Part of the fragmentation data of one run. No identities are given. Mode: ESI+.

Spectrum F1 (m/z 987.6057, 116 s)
987.6058 ... 999 | 480.3080 ... 323 | 508.3038 ... 178 | 367.2833 ... 146 | 462.2980 ... 42 | 339.2893 ... 40

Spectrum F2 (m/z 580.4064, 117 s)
522.3575 ... 999 | 302.1443 ... 283 | 301.1417 ... 280 | 184.0696 ... 93 | 537.2550 ... 86 | 504.3406 ... 59 | 459.1993 ... 59 | 457.2112 ... 57 | 504.3786 ... 38 | 435.1703 ... 36

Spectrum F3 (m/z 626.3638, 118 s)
626.3654 ... 999 | 542.3226 ... 552 | 608.3657 ... 134 | 544.3391 ... 95 | 590.3455 ... 79 | 568.2338 ... 57 | 572.3296 ... 49 | 464.3210 ... 37 | 609.3640 ... 33 | 415.2593 ... 32

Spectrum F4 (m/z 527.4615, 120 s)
328.2050 ... 999 | 327.2020 ... 887 | 510.4070 ... 402 | 133.0853 ... 325 | 89.0608 ... 173 | 177.1118 ... 142 | 134.0882 ... 92 | 510.1884 ... 82 | 178.1151 ... 58 | 525.7626 ... 46

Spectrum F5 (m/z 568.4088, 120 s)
510.3552 ... 999 | 568.4067 ... 167 | 184.0732 ... 115 | 492.3417 ... 70

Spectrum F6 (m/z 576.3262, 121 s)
576.3303 ... 999 | 531.2741 ... 553 | 119.0853 ... 197 | 397.1975 ... 81 | 263.1290 ... 76 | 411.1818 ... 42 | 133.0645 ... 41 | 88.1132 ... 29 | 307.1151 ... 26

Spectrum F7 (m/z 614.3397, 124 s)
415.2523 ... 999 | 614.3378 ... 576 | 532.3362 ... 545 | 597.4567 ... 296 | 133.0851 ... 235 | 473.2628 ... 203 | 177.1111 ... 143 | 451.2184 ... 135 | 89.0601 ... 98 | 554.3163 ... 84

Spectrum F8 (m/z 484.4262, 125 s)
285.1800 ... 999 | 284.1780 ... 918 | 467.3838 ... 731 | 283.1749 ... 529 | 133.0853 ... 277 | 89.0603 ... 201 | 177.1110 ... 118 | 134.0891 ... 117 | 178.1158 ... 93 | 135.0896 ... 62

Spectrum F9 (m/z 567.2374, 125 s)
567.2377 ... 999 | 59.0628 ... 128 | 526.2389 ... 60 | 510.3491 ... 18 | 507.3604 ... 14 | 507.2498 ... 11 | 565.6404 ... 11 | 533.3369 ... 11 | 509.1766 ... 11 | 508.2666 ... 8

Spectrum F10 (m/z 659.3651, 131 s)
659.3729 ... 999 | 129.1019 ... 513 | 87.0576 ... 65 | 476.3443 ... 60 | 128.1201 ... 51 | 460.2843 ... 32 | 599.2311 ... 31 | 599.2484 ... 31 | 170.1271 ... 26 | 459.2931 ... 21

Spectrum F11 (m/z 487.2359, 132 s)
444.2581 ... 999 | 487.2380 ... 795 | 235.1094 ... 447 | 281.0714 ... 378 | 217.0968 ... 227 | 443.2547 ... 193 | 426.2461 ... 91 | 176.9921 ... 80 | 151.0498 ... 73

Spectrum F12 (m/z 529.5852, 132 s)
470.2733 ... 999 | 469.2769 ... 352 | 471.2850 ... 191 | 512.2114 ... 159 | 361.0933 ... 134 | 470.3096 ... 114 | 417.1512 ... 104 | 511.2504 ... 99 | 113.0993 ... 96 | 119.0869 ... 82

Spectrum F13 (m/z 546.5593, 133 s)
487.2787 ... 999 | 341.3041 ... 277 | 146.9803 ... 226 | 59.0644 ... 97 | 529.2501 ... 76 | 443.2394 ... 72 | 486.2912 ... 68 | 529.2775 ... 68 | 529.3583 ... 46 | 459.2280 ... 44

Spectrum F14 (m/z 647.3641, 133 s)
647.3684 ... 999 | 553.2572 ... 320 | 117.1012 ... 157 | 587.1895 ... 126 | 587.2438 ... 71 | 531.1321 ... 49 | 116.1456 ... 27 | 58.0677 ... 23 | 611.3218 ... 20 | 586.1945 ... 20

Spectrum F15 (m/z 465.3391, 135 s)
293.3028 ... 999 | 447.3054 ... 707 | 311.3132 ... 678 | 292.2985 ... 177 | 391.2807 ... 167 | 310.3099 ... 110 | 463.8374 ... 42 | 173.0192 ... 38 | 155.0092 ... 33

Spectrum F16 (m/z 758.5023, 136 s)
758.4991 ... 999 | 502.2594 ... 853 | 441.2059 ... 449 | 459.2144 ... 26

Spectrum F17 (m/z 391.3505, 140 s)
149.0229 ... 999 | 391.3519 ... 196 | 167.0334 ... 131 | 59.0629 ... 84 | 279.1603 ... 75

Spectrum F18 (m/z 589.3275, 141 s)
589.3270 ... 999 | 59.0627 ... 116 | 311.2555 ... 78 | 587.4503 ... 11 | 531.2751 ... 10 | 587.5535 ... 5

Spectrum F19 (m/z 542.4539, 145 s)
542.4517 ... 999 | 329.2063 ... 148 | 328.2047 ... 136 | 525.4249 ... 76 | 327.1970 ... 73 | 133.0833 ... 49 | 177.1117 ... 23 | 89.0586 ... 22 | 134.0888 ... 18 | 135.0905 ... 14

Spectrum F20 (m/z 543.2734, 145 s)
543.2739 ... 999 | 329.2101 ... 292 | 330.2090 ... 138 | 59.0627 ... 123 | 328.2087 ... 86 | 178.1212 ... 74 | 526.4366 ... 71 | 134.0887 ... 57 | 508.3448 ... 55 | 133.0824 ... 49

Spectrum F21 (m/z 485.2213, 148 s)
485.2210 ... 999 | 429.1549 ... 155 | 223.0513 ... 84 | 324.3241 ... 68 | 427.3916 ... 64 | 373.1029 ... 60 | 383.1250 ... 47 | 215.1386 ... 46 | 327.2364 ... 44 | 271.2002 ... 31

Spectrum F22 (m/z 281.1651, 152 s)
151.0277 ... 999 | 150.0260 ... 813 | 149.0222 ... 523 | 281.1658 ... 252 | 207.0891 ... 193 | 206.0894 ... 96 | 121.0271 ... 46 | 123.0359 ... 43 | 205.0862 ... 33 | 122.0332 ... 32

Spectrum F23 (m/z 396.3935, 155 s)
396.3946 ... 999 | 353.3530 ... 296 | 295.1950 ... 125 | 70.0667 ... 102 | 308.2940 ... 98 | 310.3085 ... 83 | 336.2112 ... 59 | 339.3383 ... 55 | 361.3207 ... 41 | 355.2177 ... 31

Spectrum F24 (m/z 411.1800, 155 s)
411.1760 ... 999 | 310.2110 ... 801 | 133.0659 ... 629 | 309.2097 ... 260 | 197.1276 ... 193 | 370.2256 ... 183 | 394.3507 ... 158 | 196.1285 ... 104 | 394.2154 ... 84 | 95.0825 ... 77

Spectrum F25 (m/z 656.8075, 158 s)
639.3136 ... 999 | 637.3054 ... 587 | 583.2501 ... 410 | 656.8102 ... 258 | 581.2432 ... 175 | 640.3107 ... 165 | 582.2419 ... 111 | 654.3319 ... 99 | 527.1840 ... 67 | 526.1844 ... 47

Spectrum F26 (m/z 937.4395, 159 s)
937.4426 ... 999 | 659.2891 ... 877 | 301.1413 ... 343

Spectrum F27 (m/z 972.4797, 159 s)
637.3051 ... 999 | 654.3335 ... 388 | 972.4850 ... 332 | 581.2433 ... 133 | 638.3088 ... 93 | 655.3361 ... 31

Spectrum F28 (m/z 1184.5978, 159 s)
531.2749 ... 999 | 1184.5999 ... 540 | 548.2997 ... 165 | 637.3056 ... 53 | 397.2028 ... 50

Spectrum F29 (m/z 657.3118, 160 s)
640.3140 ... 999 | 584.2523 ... 283 | 637.3047 ... 218 | 638.3079 ... 163 | 583.2478 ... 111 | 639.3091 ... 94 | 581.2405 ... 86 | 582.2446 ... 52 | 528.1905 ... 47 | 527.1877 ... 31

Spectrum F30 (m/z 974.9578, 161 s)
637.3036 ... 999 | 974.9598 ... 955 | 659.2853 ... 699 | 654.3305 ... 249 | 638.3060 ... 154 | 581.2379 ... 136 | 639.3121 ... 65 | 966.4453 ... 57 | 660.2897 ... 48 | 655.3347 ... 38

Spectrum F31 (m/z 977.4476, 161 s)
977.4352 ... 999 | 659.2855 ... 913 | 660.2937 ... 78

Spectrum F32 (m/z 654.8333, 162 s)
637.3047 ... 999 | 581.2422 ... 655 | 638.3105 ... 574 | 525.1802 ... 206 | 582.2471 ... 168 | 337.0238 ... 66 | 393.0866 ... 65 | 469.1177 ... 41 | 526.1833 ... 36

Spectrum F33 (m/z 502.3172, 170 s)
502.3169 ... 999 | 88.1127 ... 200 | 485.3494 ... 150 | 459.2542 ... 146 | 361.2824 ... 89 | 291.2391 ... 76 | 359.2071 ... 40 | 485.2406 ... 35 | 485.3152 ... 35 | 339.2986 ... 29

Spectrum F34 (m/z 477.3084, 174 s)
477.3034 ... 999 | 59.0618 ... 228 | 460.2925 ... 145 | 442.3266 ... 92 | 435.1792 ... 69 | 362.2640 ... 58 | 271.1181 ... 55 | 300.2642 ... 53 | 199.0944 ... 48 | 442.3520 ... 40

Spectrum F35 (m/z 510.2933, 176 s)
510.2924 ... 999 | 449.2404 ... 284 | 184.0733 ... 104 | 104.1073 ... 59 | 167.9784 ... 45 | 283.1765 ... 33 | 492.3447 ... 25 | 493.4115 ... 25 | 467.2426 ... 9

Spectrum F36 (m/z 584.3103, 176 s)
584.3151 ... 999 | 539.2585 ... 640 | 159.0792 ... 133 | 483.1948 ... 92 | 231.0767 ... 53 | 175.0145 ... 31 | 253.1212 ... 22

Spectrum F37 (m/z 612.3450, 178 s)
612.3431 ... 999 | 487.0733 ... 166 | 595.5082 ... 123 | 74.0974 ... 93 | 509.1490 ... 45 | 356.0707 ... 38 | 281.0458 ... 34 | 397.2856 ... 30 | 577.5021 ... 24 | 59.0616 ... 23

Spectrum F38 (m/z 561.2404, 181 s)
561.2361 ... 999 | 501.2638 ... 54 | 502.3063 ... 51 | 420.3681 ... 37 | 520.2689 ... 33 | 283.2213 ... 31 | 420.3505 ... 26 | 59.0637 ... 15 | 543.3028 ... 15 | 501.1050 ... 14

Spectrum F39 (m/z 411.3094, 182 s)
411.3066 ... 999 | 133.0639 ... 87 | 379.2975 ... 37 | 329.2382 ... 21 | 59.0604 ... 21 | 393.3339 ... 19 | 301.1383 ... 17 | 394.3867 ... 16 | 376.3229 ... 16 | 329.2547 ... 15

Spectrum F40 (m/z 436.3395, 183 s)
391.2878 ... 999 | 149.0233 ... 768 | 377.1226 ... 349 | 419.3156 ... 284 | 279.1585 ... 268 | 335.2231 ... 201 | 229.0029 ... 180 | 167.0367 ... 165 | 217.0564 ... 105 | 261.0388 ... 103

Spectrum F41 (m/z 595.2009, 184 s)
317.1146 ... 999 | 595.2073 ... 781 | 535.1652 ... 249 | 510.3009 ... 204 | 554.2587 ... 172 | 59.0635 ... 92 | 551.1788 ... 65 | 449.2350 ... 59 | 537.2866 ... 56 | 301.1525 ... 56

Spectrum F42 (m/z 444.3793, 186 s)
444.3795 ... 999 | 59.0626 ... 295 | 324.2242 ... 127 | 384.2571 ... 75 | 310.2107 ... 72 | 427.3814 ... 51 | 383.2493 ... 49 | 323.2237 ... 43 | 309.2133 ... 31 | 427.3511 ... 30

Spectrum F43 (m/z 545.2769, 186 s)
435.1697 ... 999 | 545.2800 ... 557 | 229.0036 ... 313 | 183.0417 ... 123 | 379.1033 ... 84 | 165.0293 ... 34

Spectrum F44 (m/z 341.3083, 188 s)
323.2271 ... 999 | 341.3100 ... 498 | 59.0629 ... 310 | 301.1345 ... 136 | 296.2920 ... 126 | 152.0620 ... 76 | 265.2426 ... 65 | 207.2043 ... 62 | 229.0389 ... 60 | 209.0767 ... 58

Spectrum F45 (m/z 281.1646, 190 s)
151.0276 ... 999 | 150.0257 ... 871 | 149.0221 ... 567 | 281.1656 ... 273 | 207.0910 ... 150 | 206.0889 ... 55 | 122.0305 ... 39 | 205.0814 ... 36 | 123.0327 ... 31

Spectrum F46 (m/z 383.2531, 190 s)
323.2245 ... 999 | 383.2513 ... 780 | 301.1413 ... 176 | 341.2319 ... 45

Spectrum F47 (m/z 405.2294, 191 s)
323.2246 ... 999 | 405.2282 ... 752 | 341.2421 ... 108 | 364.2625 ... 83 | 364.2457 ... 64 | 345.2208 ... 37

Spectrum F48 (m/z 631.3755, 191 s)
631.3693 ... 999 | 59.0654 ... 50 | 571.2617 ... 27 | 415.2686 ... 23 | 596.2651 ... 17 | 571.2162 ... 16 | 412.2154 ... 14 | 287.1091 ... 12 | 571.3393 ... 11 | 614.4192 ... 6

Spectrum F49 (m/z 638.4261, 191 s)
638.4307 ... 999 | 59.0621 ... 143 | 582.2440 ... 35 | 593.3587 ... 12 | 621.3047 ... 11 | 636.3879 ... 8 | 621.3445 ... 8 | 621.3276 ... 7 | 525.1912 ... 7 | 338.0324 ... 6

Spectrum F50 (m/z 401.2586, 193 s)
341.3629 ... 999 | 312.2946 ... 910 | 323.2311 ... 872 | 341.0938 ... 288 | 401.2624 ... 220 | 383.2444 ... 166 | 311.2945 ... 145 | 383.3470 ... 139 | 383.3208 ... 127 | 340.3599 ... 123

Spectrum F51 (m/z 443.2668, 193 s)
323.2256 ... 999 | 443.2630 ... 854 | 309.2097 ... 494 | 383.2467 ... 288 | 341.2312 ... 37

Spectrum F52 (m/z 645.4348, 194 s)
301.1394 ... 999 | 645.4376 ... 344 | 367.2793 ... 120 | 301.0745 ... 74 | 361.1572 ... 44 | 627.4070 ... 42

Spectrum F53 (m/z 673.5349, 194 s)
329.2429 ... 999 | 673.5338 ... 668 | 367.2815 ... 182 | 389.2660 ... 56

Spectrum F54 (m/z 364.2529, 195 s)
329.2957 ... 999 | 347.3030 ... 810 | 323.2244 ... 614 | 255.2592 ... 145 | 328.2931 ... 77 | 327.2881 ... 74 | 254.2585 ... 67 | 346.3008 ... 49 | 253.2533 ... 33

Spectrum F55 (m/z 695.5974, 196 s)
351.3073 ... 999 | 695.6012 ... 475 | 350.3095 ... 74

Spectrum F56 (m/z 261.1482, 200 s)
98.9751 ... 999 | 160.0046 ... 451 | 201.0703 ... 354 | 140.0075 ... 253 | 158.9975 ... 247 | 141.0011 ... 233 | 220.0897 ... 212 | 178.0441 ... 143 | 159.0411 ... 135 | 57.0742 ... 135

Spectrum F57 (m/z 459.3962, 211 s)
301.1394 ... 999 | 459.3992 ... 559 | 59.0618 ... 282 | 399.2089 ... 148 | 377.3052 ... 96 | 442.3417 ... 78 | 441.2885 ... 78 | 424.3795 ... 76 | 181.0941 ... 50 | 88.1134 ... 46

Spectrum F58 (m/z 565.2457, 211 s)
565.2541 ... 999 | 509.1768 ... 239 | 509.1961 ... 171 | 223.0495 ... 132 | 424.3497 ... 129 | 423.3399 ... 119 | 279.1050 ... 91 | 425.3140 ... 70 | 59.0650 ... 33 | 215.1447 ... 32

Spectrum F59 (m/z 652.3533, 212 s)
652.3484 ... 999 | 88.1121 ... 117 | 262.1078 ... 13 | 175.0943 ... 7 | 635.3821 ... 7

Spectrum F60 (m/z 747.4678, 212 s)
618.3157 ... 999 | 562.2496 ... 395 | 674.3891 ... 322 | 506.1938 ... 252 | 674.3641 ... 181 | 730.4595 ... 170 | 177.0914 ... 117 | 382.1422 ... 74 | 730.4113 ... 73 | 276.1099 ... 63

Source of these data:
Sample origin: Mus musculus
Study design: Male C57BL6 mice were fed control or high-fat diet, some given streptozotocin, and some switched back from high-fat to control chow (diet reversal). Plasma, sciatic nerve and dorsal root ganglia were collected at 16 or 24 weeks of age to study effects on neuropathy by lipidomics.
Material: sciatic nerve
Time: 24 weeks of age
Strain: C57BL/6
Treatment: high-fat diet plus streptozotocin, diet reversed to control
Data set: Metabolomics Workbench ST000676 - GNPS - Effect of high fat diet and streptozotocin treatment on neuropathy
